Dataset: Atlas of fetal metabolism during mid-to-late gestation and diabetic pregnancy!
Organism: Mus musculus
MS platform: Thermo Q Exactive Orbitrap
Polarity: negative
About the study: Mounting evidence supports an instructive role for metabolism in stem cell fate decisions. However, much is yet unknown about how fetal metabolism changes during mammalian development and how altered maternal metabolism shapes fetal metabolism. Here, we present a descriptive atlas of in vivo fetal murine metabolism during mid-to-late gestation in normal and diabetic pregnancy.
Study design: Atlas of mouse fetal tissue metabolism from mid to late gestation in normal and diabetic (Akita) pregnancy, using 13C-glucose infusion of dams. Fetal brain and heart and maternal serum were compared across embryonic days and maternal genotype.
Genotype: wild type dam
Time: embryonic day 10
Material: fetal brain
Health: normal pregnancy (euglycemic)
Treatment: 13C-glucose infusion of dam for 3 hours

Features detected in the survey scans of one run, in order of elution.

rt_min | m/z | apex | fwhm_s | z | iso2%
11.14 | 305.0463 | 1.6e4 | 24 | - | -
11.14 | 190.9472 | 1.3e4 | 28 | - | -
11.14 | 229.0582 | 1.3e4 | 14 | - | -
11.14 | 434.8621 | 9.8e3 | 31 | - | -
11.14 | 271.0211 | 9.5e3 | 17 | - | -
11.21 | 131.0808 | 2.7e5 | 28 | 1 | -
11.21 | 422.0855 | 1.2e5 | 17 | 1 | -
11.21 | 251.0400 | 8.0e4 | 24 | - | -
11.21 | 195.0319 | 6.4e4 | 21 | 1 | -
11.21 | 182.9353 | 4.4e4 | 49 | - | -
11.21 | 189.0716 | 2.8e4 | 28 | - | -
11.21 | 198.0140 | 2.5e4 | 17 | - | -
11.21 | 370.9982 | 2.4e4 | 24 | - | -
11.21 | 273.0221 | 2.3e4 | 24 | - | -
11.21 | 251.0274 | 2.1e4 | 21 | - | -
11.21 | 205.0493 | 1.6e4 | 24 | - | -
11.21 | 267.0052 | 1.6e4 | 21 | - | -
11.21 | 392.9803 | 1.1e4 | 17 | - | -
11.21 | 126.0543 | 1.1e4 | 111 | - | -
11.26 | 161.0074 | 2.5e5 | 18 | - | -
11.26 | 464.0954 | 2.2e5 | 18 | 1 | 18
11.26 | 467.1056 | 9.8e4 | 18 | 1 | -
11.26 | 94.9914 | 6.2e4 | 99 | - | -
11.26 | 294.9919 | 3.7e4 | 28 | - | -
11.26 | 428.0143 | 2.0e4 | 101 | - | -
11.26 | 486.0777 | 1.9e4 | 14 | - | -
11.26 | 213.0000 | 1.9e4 | 18 | - | -
11.26 | 126.0291 | 1.6e4 | 103 | - | -
11.26 | 285.1530 | 1.5e4 | 14 | - | -
11.26 | 310.9769 | 1.4e4 | 18 | - | -
11.26 | 372.9689 | 1.3e4 | 49 | - | -
11.26 | 313.0146 | 1.2e4 | 17 | - | -
11.26 | 328.0568 | 1.1e4 | 87 | - | -
11.26 | 291.0199 | 1.0e4 | 14 | - | -
11.26 | 155.1061 | 9.1e3 | 80 | - | -
11.32 | 247.0446 | 2.0e4 | 21 | - | -
11.32 | 210.0030 | 2.0e4 | 24 | - | -
11.32 | 386.0318 | 1.9e4 | 17 | - | -
11.32 | 185.0437 | 1.9e4 | 38 | - | -
11.32 | 216.9140 | 1.6e4 | 80 | - | -
11.38 | 197.0076 | 3.4e4 | 24 | - | -
11.38 | 234.9248 | 1.4e4 | 83 | - | -
11.44 | 240.8694 | 2.5e5 | 24 | - | -
11.44 | 238.8687 | 1.7e5 | 24 | - | -
11.44 | 237.8697 | 1.6e5 | 24 | - | -
11.44 | 234.8707 | 1.5e5 | 24 | - | -
11.44 | 236.8689 | 9.8e4 | 24 | - | -
11.44 | 242.8714 | 9.6e4 | 24 | - | -
11.44 | 239.8700 | 9.1e4 | 24 | - | -
11.44 | 162.8917 | 8.7e4 | 24 | - | -
11.44 | 160.8909 | 5.6e4 | 24 | - | -
11.44 | 159.8922 | 4.9e4 | 28 | - | -
11.44 | 156.8931 | 4.4e4 | 28 | - | -
11.44 | 161.8923 | 3.4e4 | 24 | - | -
11.44 | 164.8937 | 3.2e4 | 24 | - | -
11.44 | 260.8910 | 3.2e4 | 87 | - | -
11.44 | 163.9973 | 3.0e4 | 24 | - | -
11.44 | 158.8914 | 3.0e4 | 24 | - | -
11.44 | 156.0285 | 1.5e4 | 38 | - | -
11.44 | 318.8464 | 1.5e4 | 17 | - | -
11.44 | 241.8687 | 1.5e4 | 17 | - | -
11.44 | 189.0027 | 1.4e4 | 17 | - | -
11.44 | 315.8469 | 1.2e4 | 17 | - | -
11.44 | 188.0914 | 9.9e3 | 70 | - | -
11.49 | 286.0118 | 4.5e4 | 97 | - | -
11.49 | 127.0131 | 2.6e4 | 31 | - | -
11.49 | 302.0502 | 1.9e4 | 17 | - | -
11.49 | 134.9237 | 1.3e4 | 94 | - | -
11.49 | 168.9894 | 1.3e4 | 17 | - | -
11.49 | 112.0135 | 1.3e4 | 14 | - | -
11.49 | 316.8459 | 1.2e4 | 21 | - | -
11.49 | 411.0877 | 1.0e4 | 45 | - | -
11.49 | 282.9050 | 1.0e4 | 52 | - | -
11.49 | 96.9712 | 1.0e4 | 21 | - | -
11.55 | 338.9869 | 8.2e4 | 24 | - | -
11.55 | 94.9913 | 7.2e4 | 21 | - | -
11.55 | 156.0033 | 5.9e4 | 21 | - | -
11.55 | 96.9584 | 5.4e4 | 65 | - | -
11.55 | 218.0291 | 4.1e4 | 17 | - | -
11.55 | 192.9180 | 3.9e4 | 90 | - | -
11.55 | 187.1187 | 2.6e4 | 28 | - | -
11.55 | 584.0404 | 1.6e4 | 14 | - | -
11.55 | 360.9691 | 1.2e4 | 21 | - | -
11.55 | 449.9964 | 9.9e3 | 73 | - | -
11.61 | 582.0341 | 3.7e4 | 21 | 1 | -
11.61 | 585.0440 | 3.6e4 | 21 | - | -
11.61 | 601.0072 | 3.5e4 | 21 | - | -
11.61 | 196.9274 | 2.5e4 | 87 | - | -
11.61 | 289.0085 | 2.0e4 | 17 | - | -
11.61 | 184.9877 | 1.5e4 | 110 | - | -
11.61 | 313.0026 | 9.2e3 | 17 | - | -
11.67 | 330.0377 | 1.4e4 | 87 | - | -
11.67 | 199.1045 | 1.1e4 | 18 | - | -
11.67 | 273.8898 | 1.0e4 | 31 | - | -
11.72 | 521.9805 | 2.1e5 | 31 | 1 | 11
11.72 | 145.0125 | 1.5e5 | 18 | 1 | 13
11.72 | 234.0323 | 1.3e5 | 18 | - | -
11.72 | 543.9485 | 1.2e5 | 31 | 1 | 16
11.72 | 236.0390 | 1.0e5 | 18 | 1 | 15
11.72 | 235.0357 | 9.6e4 | 18 | - | -
11.72 | 271.4716 | 5.8e4 | 28 | 2 | -
11.72 | 159.1122 | 4.4e4 | 25 | - | -
11.72 | 279.0714 | 2.6e4 | 25 | - | -
11.72 | 238.8961 | 1.8e4 | 83 | - | -
11.72 | 166.0128 | 1.7e4 | 28 | - | -
11.72 | 524.9903 | 1.3e4 | 32 | - | -
11.78 | 182.9294 | 2.6e4 | 78 | - | -
11.78 | 641.9257 | 1.4e4 | 28 | - | -
11.78 | 116.9222 | 1.3e4 | 14 | - | -
11.78 | 156.9471 | 1.2e4 | 94 | - | -
11.78 | 197.8934 | 1.1e4 | 21 | - | -
11.78 | 178.8828 | 1.1e4 | 24 | - | -
11.78 | 546.9586 | 9.2e3 | 14 | - | -
11.78 | 663.9074 | 9.2e3 | 28 | - | -
11.84 | 171.0282 | 2.5e5 | 24 | - | -
11.84 | 173.0350 | 1.0e5 | 21 | 1 | 11
11.84 | 196.8933 | 9.7e4 | 42 | - | -
11.84 | 172.0315 | 7.0e4 | 21 | - | -
11.84 | 127.0383 | 5.2e4 | 24 | - | -
11.84 | 264.9071 | 2.2e4 | 59 | - | -
11.84 | 274.8709 | 1.8e4 | 38 | - | -
11.84 | 565.9298 | 1.8e4 | 32 | - | -
11.84 | 128.0417 | 1.7e4 | 17 | - | -
11.84 | 129.0450 | 1.4e4 | 14 | - | -
11.84 | 272.0174 | 1.3e4 | 73 | - | -
11.84 | 145.9481 | 1.1e4 | 77 | - | -
11.84 | 280.8718 | 9.7e3 | 35 | - | -
11.84 | 96.9711 | 9.7e3 | 14 | - | -
11.84 | 276.8650 | 9.4e3 | 48 | - | -
11.84 | 251.1639 | 8.9e3 | 49 | - | -
11.90 | 140.9812 | 1.3e5 | 17 | - | -
11.90 | 204.9117 | 2.3e4 | 66 | - | -
11.90 | 167.9426 | 1.8e4 | 94 | - | -
11.90 | 174.9162 | 1.8e4 | 94 | - | -
11.90 | 300.8833 | 1.1e4 | 48 | - | -
11.96 | 143.9139 | 1.9e5 | 52 | - | -
11.96 | 158.9423 | 1.1e5 | 97 | - | -
11.96 | 196.9017 | 5.5e4 | 55 | - | -
11.96 | 176.9404 | 5.3e4 | 87 | - | -
11.96 | 485.1961 | 4.9e4 | 24 | 1 | -
11.96 | 134.8929 | 2.3e4 | 59 | - | -
11.96 | 290.8924 | 2.2e4 | 45 | - | -
11.96 | 144.9141 | 2.0e4 | 59 | - | -
11.96 | 290.0279 | 2.0e4 | 69 | - | -
11.96 | 254.9180 | 2.0e4 | 69 | - | -
11.96 | 258.8904 | 1.9e4 | 59 | - | -
11.96 | 116.9131 | 1.7e4 | 35 | - | -
11.96 | 139.9736 | 1.6e4 | 24 | - | -
11.96 | 116.9234 | 1.4e4 | 31 | - | -
11.96 | 274.8793 | 1.4e4 | 38 | - | -
11.96 | 278.8890 | 1.3e4 | 77 | - | -
11.96 | 194.9135 | 1.1e4 | 38 | - | -
11.96 | 116.9325 | 1.1e4 | 17 | - | -
11.96 | 270.8874 | 9.3e3 | 28 | - | -
11.96 | 156.0107 | 9.3e3 | 25 | - | -
11.96 | 244.9044 | 9.1e3 | 18 | - | -
11.96 | 281.1591 | 9.0e3 | 48 | - | -
11.96 | 76.9897 | 9.0e3 | 49 | - | -
12.01 | 117.9270 | 2.6e5 | 52 | 1 | -
12.01 | 272.8820 | 1.8e5 | 48 | - | -
12.01 | 323.1443 | 1.6e5 | 24 | 1 | -
12.01 | 156.9414 | 7.1e4 | 87 | - | -
12.01 | 184.9663 | 6.9e4 | 128 | - | -
12.01 | 224.9143 | 6.9e4 | 87 | - | -
12.01 | 140.9638 | 6.5e4 | 69 | - | -
12.01 | 188.9377 | 6.2e4 | 83 | - | -
12.01 | 118.9252 | 5.8e4 | 52 | - | -
12.01 | 136.9479 | 5.8e4 | 97 | - | -
12.01 | 216.8523 | 3.5e4 | 28 | - | -
12.01 | 273.8819 | 3.4e4 | 48 | - | -
12.01 | 222.9136 | 3.1e4 | 66 | - | -
12.01 | 99.9241 | 3.0e4 | 59 | - | -
12.01 | 345.1261 | 2.8e4 | 24 | - | -
12.01 | 316.8883 | 2.3e4 | 74 | - | -
12.01 | 268.0699 | 2.1e4 | 62 | - | -
12.01 | 246.9285 | 2.0e4 | 52 | - | -
12.01 | 138.9087 | 2.0e4 | 38 | - | -
12.01 | 421.1209 | 1.9e4 | 21 | - | -
12.01 | 184.9364 | 1.6e4 | 83 | - | -
12.01 | 328.9234 | 1.6e4 | 66 | - | -
12.01 | 236.8859 | 1.5e4 | 38 | - | -
12.01 | 312.0097 | 1.5e4 | 63 | - | -
12.01 | 187.9037 | 1.5e4 | 52 | - | -
12.01 | 156.9194 | 1.5e4 | 42 | - | -
12.01 | 242.9125 | 1.5e4 | 73 | - | -
12.01 | 194.9505 | 1.3e4 | 38 | - | -
12.01 | 294.8297 | 1.2e4 | 21 | - | -
12.01 | 294.9033 | 1.2e4 | 87 | - | -
12.01 | 178.9381 | 1.2e4 | 70 | - | -
12.01 | 300.9014 | 1.2e4 | 42 | - | -
12.01 | 142.9614 | 9.9e3 | 56 | - | -
12.01 | 185.9405 | 9.8e3 | 52 | - | -
12.01 | 141.9194 | 9.7e3 | 25 | - | -
12.01 | 132.9826 | 9.5e3 | 45 | - | -
12.01 | 148.9602 | 9.2e3 | 59 | - | -
12.01 | 217.8525 | 9.2e3 | 14 | - | -
12.01 | 347.9860 | 9.1e3 | 45 | - | -
12.01 | 194.9116 | 8.8e3 | 28 | - | -
12.07 | 114.9324 | 9.8e4 | 52 | - | -
12.07 | 180.9564 | 3.7e4 | 59 | - | -
